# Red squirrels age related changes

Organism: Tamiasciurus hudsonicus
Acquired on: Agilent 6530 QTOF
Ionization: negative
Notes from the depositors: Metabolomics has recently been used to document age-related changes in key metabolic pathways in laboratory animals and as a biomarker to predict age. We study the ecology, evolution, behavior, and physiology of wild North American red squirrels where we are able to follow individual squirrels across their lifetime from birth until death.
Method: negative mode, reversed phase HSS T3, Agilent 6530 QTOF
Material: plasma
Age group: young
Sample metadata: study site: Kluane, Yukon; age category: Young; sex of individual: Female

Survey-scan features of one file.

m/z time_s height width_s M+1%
626.528 1527 1.5e3 5 46
103.938 1527 1.3e3 9 -
828.573 1527 1.0e3 14 62
756.556 1528 2.1e3 5 49
836.561 1528 1.1e3 8 -
661.505 1528 2.7e3 5 57
906.587 1528 1.1e3 11 49
738.540 1528 1.0e3 7 -
944.560 1529 1.0e3 10 -
651.476 1529 3.2e3 5 62
914.569 1529 2.5e3 12 -
986.562 1530 1.2e3 12 -
818.533 1530 5.7e3 5 53
942.555 1530 3.1e3 11 68
820.554 1530 1.4e3 5 -
851.475 1530 9.8e2 5 -
859.576 1531 3.9e3 8 -
992.580 1531 3.0e3 12 54
860.557 1531 2.6e3 19 -
102.955 1531 1.4e3 6 -
780.555 1531 1.5e3 6 55
612.556 1531 1.5e3 4 31
928.545 1531 1.2e3 15 65
886.537 1532 1.5e3 7 -
936.594 1532 3.5e3 6 56
954.543 1532 1.2e3 6 66
862.556 1532 1.1e3 5 -
874.580 1533 2.8e3 6 55
796.562 1533 2.4e3 5 59
864.601 1533 2.1e3 6 62
814.598 1533 2.1e3 7 54
804.605 1533 1.0e3 5 53
656.584 1534 5.5e3 5 42
886.550 1534 1.1e3 5 -
646.555 1535 5.6e3 5 42
742.532 1535 4.6e3 5 59
784.510 1535 1.4e3 5 50
932.586 1535 1.1e3 7 54
794.534 1535 4.5e3 5 51
862.537 1535 1.7e3 7 50
